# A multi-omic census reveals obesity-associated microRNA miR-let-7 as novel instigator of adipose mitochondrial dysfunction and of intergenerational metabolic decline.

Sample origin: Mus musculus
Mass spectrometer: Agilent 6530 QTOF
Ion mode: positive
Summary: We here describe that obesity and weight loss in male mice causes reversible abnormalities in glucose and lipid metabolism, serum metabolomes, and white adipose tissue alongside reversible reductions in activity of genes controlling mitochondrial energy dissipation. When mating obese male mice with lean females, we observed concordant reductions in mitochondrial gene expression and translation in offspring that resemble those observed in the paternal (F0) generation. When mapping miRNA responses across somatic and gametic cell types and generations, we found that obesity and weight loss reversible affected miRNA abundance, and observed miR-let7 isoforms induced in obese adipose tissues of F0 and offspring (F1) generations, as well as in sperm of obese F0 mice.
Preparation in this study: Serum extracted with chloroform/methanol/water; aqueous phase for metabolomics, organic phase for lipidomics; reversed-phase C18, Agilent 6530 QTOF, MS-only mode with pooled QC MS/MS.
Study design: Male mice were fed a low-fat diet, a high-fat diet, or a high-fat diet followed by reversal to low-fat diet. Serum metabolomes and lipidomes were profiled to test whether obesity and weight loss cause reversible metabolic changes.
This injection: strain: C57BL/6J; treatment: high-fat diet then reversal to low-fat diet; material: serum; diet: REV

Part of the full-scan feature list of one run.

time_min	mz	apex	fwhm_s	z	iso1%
0.96	101.071	8.3e2	1	-	-
0.96	178.060	8.1e2	3	-	-
0.96	450.664	7.3e2	2	-	-
0.96	167.072	7.2e2	3	-	-
0.97	196.865	3.9e3	9	-	-
0.97	320.131	3.6e3	3	-	-
0.97	245.075	2.9e3	3	-	-
0.97	258.818	2.1e3	3	-	-
0.97	137.071	1.8e3	1	-	-
0.97	158.039	1.5e3	3	-	-
0.97	74.060	1.3e3	2	-	-
0.97	428.701	9.1e2	8	-	-
0.97	546.611	7.8e2	7	-	-
0.97	378.925	3.7e3	8	-	-
0.97	292.198	3.3e3	4	-	-
0.97	272.794	1.1e3	7	-	-
0.97	102.089	8.1e2	3	-	-
0.97	249.001	8.0e2	4	-	-
0.97	554.801	7.6e2	6	-	-
0.98	151.143	1.9e3	2	-	-
0.98	157.097	1.5e3	3	-	-
0.98	103.039	1.5e3	15	-	-
0.98	212.839	1.3e3	10	-	-
0.98	214.837	1.1e3	6	-	-
0.98	670.714	9.9e2	3	-	-
0.98	672.705	7.4e2	8	-	-
0.98	461.779	6.9e2	3	-	-
0.98	152.026	1.7e3	4	-	-
0.98	258.146	1.7e3	3	-	-
0.98	125.020	1.4e3	3	-	-
0.98	194.157	9.4e2	2	-	-
0.98	270.798	8.0e2	3	-	-
0.99	301.174	2.5e3	2	-	-
0.99	320.228	2.2e3	2	-	-
0.99	200.068	2.0e3	4	-	-
0.99	137.064	1.4e3	2	-	-
0.99	191.147	1.1e3	2	-	-
0.99	144.061	7.7e2	2	-	-
0.99	83.022	3.5e3	5	-	-
0.99	471.058	2.2e3	4	-	-
0.99	493.038	1.6e3	3	-	-
0.99	572.978	9.9e2	2	-	-
0.99	129.066	8.1e2	3	-	-
0.99	282.169	7.8e2	3	-	-
0.99	78.066	6.9e2	2	-	-
1.00	449.077	3.6e3	4	1	23
1.00	315.163	2.3e3	2	-	-
1.00	172.032	1.5e3	2	-	-
1.00	334.122	1.2e3	4	-	-
1.00	365.103	1.2e3	6	-	-
1.00	165.095	8.3e2	5	-	-
1.00	176.041	3.7e3	2	-	-
1.00	119.089	3.7e3	10	-	-
1.00	285.128	3.4e3	2	-	-
1.00	181.015	2.4e3	3	-	-
1.00	533.275	2.3e3	2	-	-
1.00	446.236	1.2e3	2	-	-
1.00	212.019	1.1e3	4	-	-
1.00	192.022	1.1e3	2	-	-
1.00	291.961	9.4e2	2	-	-
1.00	186.070	8.6e2	4	-	-
1.00	293.953	8.0e2	2	-	-
1.00	445.848	7.0e2	3	-	-
1.00	392.903	6.9e2	4	-	-
1.01	58.066	2.2e3	4	-	-
1.01	515.028	1.1e3	2	-	-
1.01	943.984	9.7e2	2	-	-
1.01	298.100	8.0e2	4	-	-
1.01	357.249	7.8e2	4	-	-
1.02	138.053	3.1e3	3	-	-
1.02	244.080	1.3e3	3	-	-
1.02	160.036	9.8e2	3	-	-
1.02	70.066	4.2e3	3	-	-
1.02	173.041	1.1e3	3	-	-
1.02	282.836	9.4e2	2	-	-
1.02	272.796	9.2e2	4	-	-
1.02	924.014	7.6e2	6	-	-
1.02	224.877	6.9e2	4	-	-
1.02	369.248	6.8e2	4	-	-
1.02	178.056	6.6e2	3	-	-
1.03	209.017	1.6e3	3	-	-
1.03	107.088	9.6e2	4	-	-
1.03	228.019	8.8e2	2	-	-
1.03	220.061	7.5e2	2	-	-
1.03	258.820	1.5e3	7	-	-
1.03	232.064	1.4e3	2	-	-
1.03	273.049	1.4e3	4	-	-
1.03	180.899	1.2e3	4	-	-
1.03	518.858	1.1e3	6	-	-
1.03	230.999	7.3e2	3	-	-
1.04	257.075	2.3e3	3	-	-
1.04	380.215	1.5e3	2	-	-
1.04	134.079	1.3e3	3	-	-
1.04	173.044	1.2e3	2	-	-
1.04	367.224	1.1e3	2	-	-
1.04	456.714	1.0e3	4	-	-
1.04	296.817	7.6e2	2	-	-
1.04	99.044	7.2e2	6	-	-
1.04	164.026	7.0e2	6	-	-
1.04	159.114	1.2e3	3	-	-
1.04	347.025	1.0e3	4	-	-
1.04	287.119	8.5e2	2	-	-
1.04	341.146	8.3e2	3	-	-
1.04	178.125	7.4e2	4	-	-
1.04	398.758	7.4e2	3	-	-
1.04	454.716	7.3e2	2	-	-
1.05	265.138	4.1e3	3	1	18
1.05	144.066	4.0e3	3	-	-
1.05	129.078	2.5e3	2	-	-
1.05	188.128	2.4e3	4	-	-
1.05	351.182	9.1e2	1	-	-
1.05	488.655	8.5e2	3	-	-
1.05	227.944	7.5e2	6	-	-
1.05	460.902	7.0e2	5	-	-
1.05	141.067	2.5e3	3	-	-
1.05	205.060	1.6e3	4	-	-
1.05	316.779	1.3e3	4	-	-
1.05	246.107	9.8e2	3	-	-
1.05	159.064	9.3e2	2	-	-
1.05	238.853	8.1e2	2	-	-
1.06	222.881	2.9e3	5	-	-
1.06	155.054	2.0e3	3	-	-
1.06	402.942	1.9e3	6	-	-
1.06	271.039	1.4e3	6	-	-
1.06	231.133	1.3e3	3	-	-
1.06	64.082	1.2e3	4	-	-
1.06	369.006	1.0e3	3	-	-
1.06	520.851	9.4e2	5	-	-
1.06	214.834	8.6e2	3	-	-
1.06	255.095	8.1e2	3	-	-
1.06	98.061	7.4e2	4	-	-
1.06	296.812	6.6e2	3	-	-
1.06	190.145	4.1e3	2	-	-
1.06	280.842	1.9e3	6	-	-
1.06	155.057	1.5e3	3	-	-
1.06	282.839	1.3e3	3	-	-
1.06	200.859	1.0e3	3	-	-
1.06	208.890	9.5e2	5	-	-
1.06	340.794	9.3e2	5	-	-
1.06	152.028	7.9e2	2	-	-
1.06	238.857	7.5e2	3	-	-
1.06	578.819	6.6e2	5	-	-
1.07	120.986	1.6e3	3	-	-
1.07	344.984	1.6e3	7	-	-
1.07	180.896	1.6e3	12	-	-
1.07	189.157	1.6e3	3	-	-
1.07	221.028	1.2e3	6	-	-
1.07	220.029	1.1e3	3	-	-
1.07	520.860	1.1e3	3	-	-
1.07	338.799	1.0e3	5	-	-
1.07	127.043	9.4e2	4	-	-
1.07	191.143	8.1e2	3	-	-
1.08	404.936	9.0e2	2	-	-
1.08	194.118	7.6e2	4	-	-
1.08	104.992	6.8e2	8	-	-
1.08	172.959	6.7e2	3	-	-
1.08	225.035	3.1e3	10	-	-
1.08	185.040	1.5e3	12	-	-
1.08	224.124	7.2e2	5	-	-
1.09	119.017	3.3e3	3	-	-
1.09	150.112	2.8e3	3	-	-
1.09	130.120	1.6e3	4	-	-
1.09	293.167	1.6e3	3	-	-
1.09	591.923	1.6e3	4	-	-
1.09	134.117	7.7e2	4	-	-
1.09	178.117	7.4e2	3	-	-
1.09	589.888	6.6e2	3	-	-
1.09	471.980	1.1e3	2	-	-
1.09	460.015	1.0e3	3	-	-
1.09	625.863	1.0e3	3	-	-
1.09	709.832	7.7e2	2	-	-
1.09	707.824	7.5e2	2	-	-
1.09	305.144	6.6e2	2	-	-
1.10	507.951	3.8e3	3	1	19
1.10	511.983	3.6e3	4	-	-
1.10	717.113	3.4e3	3	-	-
1.10	414.016	2.4e3	3	-	-
1.10	170.091	1.6e3	3	-	-
1.10	903.011	1.0e3	2	1	39
1.10	623.867	9.5e2	3	-	-
1.10	258.112	8.2e2	5	-	-
1.10	859.043	7.9e2	3	-	-
1.10	821.031	7.2e2	2	-	-
1.10	517.047	7.1e2	4	-	-
1.10	739.096	3.1e3	3	1	29
1.10	761.076	2.8e3	3	1	32
1.10	572.096	2.7e3	4	1	25
1.10	695.129	1.8e3	3	1	34
1.10	819.031	1.6e3	3	-	-
1.10	567.908	1.6e3	2	-	-
1.10	484.275	1.5e3	5	-	-
1.10	450.991	1.0e3	2	-	-
1.10	271.081	8.7e2	2	-	-
1.10	525.930	8.1e2	3	-	-
1.10	960.967	8.1e2	3	-	-
1.10	569.932	7.7e2	2	-	-
1.10	346.199	7.5e2	2	-	-
1.11	533.965	2.7e3	3	-	-
1.11	490.002	2.6e3	4	-	-
1.11	465.149	1.3e3	4	-	-
1.11	484.281	1.3e3	4	-	-
1.11	529.930	1.2e3	3	-	-
1.11	523.929	1.0e3	4	-	-
1.11	876.996	1.0e3	2	-	-
1.11	217.118	8.7e2	3	-	-
1.11	651.877	7.4e2	2	-	-
1.11	90.977	2.3e3	4	-	-
1.11	156.075	2.1e3	6	-	-
1.11	465.968	1.4e3	3	-	-
1.11	106.170	1.2e3	2	-	-
1.11	88.076	1.2e3	4	-	-
1.11	216.922	1.1e3	4	-	-
1.11	718.117	9.0e2	2	-	-
1.11	205.056	8.9e2	3	-	-
1.11	959.961	7.3e2	5	-	-
1.11	206.154	7.3e2	5	-	-
1.12	165.012	1.7e3	6	-	-
1.12	943.991	1.6e3	46	1	32
1.12	468.008	1.1e3	5	-	-
1.12	755.078	9.3e2	3	-	-
1.12	837.051	6.6e2	2	-	-
1.13	198.094	1.0e3	3	-	-
1.13	777.055	1.0e3	3	-	-
1.13	282.048	2.6e3	3	-	-
1.13	375.161	1.8e3	3	-	-
1.13	247.166	1.6e3	2	-	-
1.13	197.053	1.1e3	4	-	-
1.13	324.033	8.7e2	3	-	-
1.13	187.105	8.5e2	4	-	-
1.13	127.037	8.3e2	4	-	-
1.13	490.998	8.3e2	3	-	-
1.13	733.104	7.1e2	3	-	-
1.14	357.153	2.4e3	2	-	-
1.14	121.141	2.0e3	9	-	-
1.14	174.147	1.5e3	2	-	-
1.14	107.090	1.5e3	5	-	-
1.14	174.089	1.1e3	3	-	-
1.14	271.043	9.7e2	2	-	-
1.14	409.018	7.7e2	5	-	-
1.14	570.018	1.2e3	3	-	-
1.14	409.027	9.3e2	5	-	-
1.14	755.088	7.6e2	2	-	-
1.15	231.168	2.1e3	2	-	-
1.15	148.088	2.1e3	3	-	-
1.15	548.034	1.5e3	4	1	44
1.15	179.995	1.4e3	3	-	-
1.15	98.984	1.3e3	6	-	-
1.15	263.145	1.0e3	2	-	-
1.15	205.061	9.1e2	6	-	-
1.15	533.962	8.5e2	2	-	-
1.15	158.117	8.5e2	2	-	-
1.15	627.980	6.6e2	3	-	-
1.15	320.933	2.6e3	3	-	-
1.15	258.935	2.3e3	2	-	-
1.15	215.016	1.7e3	4	-	-
1.15	274.913	1.1e3	3	-	-
1.15	427.092	1.0e3	4	-	-
1.15	224.128	7.6e2	7	-	-
1.15	556.931	6.7e2	2	-	-
1.16	248.113	3.1e3	2	-	-
1.16	157.011	3.0e3	3	-	-
1.16	356.977	2.6e3	3	-	-
1.16	194.967	2.6e3	3	-	-
1.16	215.019	1.8e3	2	-	-
1.16	564.030	1.5e3	3	-	-
1.16	375.051	1.4e3	5	-	-
1.16	588.086	1.1e3	4	-	-
1.16	148.963	9.5e2	3	-	-
1.16	512.980	7.1e2	3	-	-
1.16	520.883	6.9e2	3	-	-
1.16	394.936	6.8e2	1	-	-
1.16	334.996	3.1e3	3	-	-
1.16	298.947	2.4e3	4	-	-
1.16	152.055	2.0e3	3	-	-
1.16	260.931	1.1e3	4	-	-
1.16	522.962	9.5e2	2	-	-
1.16	534.958	8.2e2	6	-	-
1.16	193.097	8.0e2	4	-	-
1.16	498.921	7.9e2	2	-	-
1.16	288.994	7.8e2	2	-	-
1.16	190.948	7.6e2	3	-	-
1.17	101.061	2.3e3	2	-	-
1.17	298.944	2.3e3	3	-	-
1.17	216.948	1.4e3	3	-	-
1.17	505.995	1.3e3	5	-	-
1.17	586.007	1.2e3	3	-	-
1.17	342.905	1.0e3	4	-	-
1.17	172.962	9.8e2	2	-	-
1.17	476.928	9.0e2	2	-	-
1.18	408.028	3.8e3	3	-	-
1.18	323.005	1.6e3	16	-	-
1.18	527.976	1.1e3	4	-	-
1.18	588.094	9.7e2	2	-	-
1.18	200.051	8.9e2	3	-	-
1.18	430.013	7.8e2	4	-	-
1.18	465.988	7.6e2	3	-	-
1.18	310.983	7.1e2	4	-	-
1.19	150.097	9.9e2	4	-	-
1.19	106.048	8.5e2	4	-	-
1.19	219.097	3.6e3	3	-	-
1.19	189.124	3.4e3	3	-	-
1.19	217.133	2.6e3	2	-	-
1.19	392.036	1.9e3	3	-	-
1.19	344.988	8.3e2	4	-	-
1.19	231.043	7.2e2	2	-	-
1.19	549.948	7.1e2	2	-	-
1.20	211.105	1.5e3	3	-	-
1.20	241.079	1.2e3	3	-	-
1.20	182.985	7.2e2	3	-	-
1.20	208.070	7.1e2	4	-	-
1.20	84.082	7.1e2	2	-	-
1.20	170.039	2.1e3	2	-	-
1.20	55.055	2.1e3	3	-	-
1.20	220.011	2.0e3	2	-	-
1.20	301.110	1.0e3	2	-	-
1.20	173.091	9.6e2	2	-	-
1.20	246.111	7.6e2	3	-	-
1.20	314.084	7.5e2	3	-	-
1.21	191.036	1.4e3	2	-	-
1.21	221.016	1.2e3	2	-	-
1.21	124.040	7.9e2	4	-	-
1.21	132.201	7.7e2	8	-	-
1.21	262.890	8.1e2	5	-	-
1.22	148.095	4.0e3	3	-	-
1.22	251.161	1.5e3	5	-	-
1.22	172.036	1.5e3	2	-	-
1.22	136.056	1.4e3	7	-	-
1.22	209.091	1.0e3	2	-	-
1.22	251.158	1.7e3	4	-	-
1.22	263.073	9.9e2	2	-	-
1.22	162.213	9.1e2	4	-	-
1.23	107.090	1.4e3	8	-	-
1.23	336.124	1.3e3	2	-	-
1.23	270.936	1.1e3	4	-	-
1.23	245.079	8.7e2	5	-	-
1.24	357.213	2.5e3	6	-	-
1.24	310.944	1.4e3	3	-	-
1.24	402.950	1.1e3	8	-	-
1.24	224.130	1.0e3	3	-	-
1.24	358.996	9.7e2	3	-	-
1.24	249.154	2.7e3	5	-	-
1.24	214.026	1.3e3	3	-	-
1.24	221.005	1.2e3	1	-	-
1.24	371.047	8.8e2	5	-	-
1.25	441.112	1.9e3	3	-	-
1.25	164.092	1.9e3	6	-	-
1.25	212.976	1.8e3	6	-	-
1.25	463.091	1.3e3	3	-	-
1.25	185.044	1.1e3	3	-	-
1.25	171.017	9.5e2	4	-	-
1.25	276.014	9.1e2	4	-	-
1.25	198.860	7.4e2	3	-	-
1.25	358.211	7.1e2	3	-	-
1.25	130.525	6.7e2	5	-	-
1.25	203.135	4.0e3	3	-	-
1.25	289.138	2.5e3	3	-	-
1.25	172.039	2.1e3	3	-	-
1.25	177.026	1.4e3	4	-	-
1.25	206.969	9.8e2	4	-	-
1.25	402.956	9.2e2	5	-	-
1.26	90.055	2.4e3	4	-	-
1.26	206.967	1.2e3	4	-	-
1.26	170.089	8.2e2	3	-	-
1.26	320.968	7.7e2	5	-	-
1.26	102.054	7.0e2	8	-	-
1.27	345.176	2.0e3	3	1	23
1.27	324.105	1.5e3	3	-	-
1.27	359.168	1.5e3	3	-	-
1.27	428.286	9.3e2	3	-	-
1.27	162.215	8.7e2	3	-	-
1.27	131.929	8.2e2	4	-	-
1.27	367.157	7.3e2	3	-	-
1.27	376.925	6.9e2	5	-	-
1.27	341.158	3.1e3	3	-	-
1.27	344.986	8.8e2	2	-	-
1.27	180.894	7.7e2	3	-	-
1.27	203.213	7.6e2	3	-	-
1.28	86.097	2.3e3	2	-	-
1.28	178.122	1.2e3	7	-	-
1.29	219.025	2.0e3	4	-	-
1.29	189.088	1.9e3	4	-	-
1.29	125.986	1.4e3	10	-	-
1.29	333.177	1.2e3	3	-	-
1.29	130.008	9.5e2	6	-	-
1.29	261.011	8.3e2	2	-	-
1.29	263.077	7.4e2	3	-	-
1.29	140.903	7.4e2	9	-	-
1.29	314.123	1.2e3	2	-	-
1.29	151.055	1.1e3	2	-	-
1.29	224.126	1.0e3	5	-	-
1.29	265.024	1.0e3	4	-	-
1.29	227.044	9.0e2	3	-	-
1.29	174.957	7.1e2	6	-	-
1.29	205.060	7.1e2	5	-	-
1.30	138.905	8.8e2	3	-	-
1.30	194.118	8.2e2	5	-	-
1.30	169.064	3.2e3	3	-	-
1.30	370.054	1.3e3	4	-	-
1.30	323.002	1.2e3	2	-	-
1.31	140.032	3.7e3	3	-	-
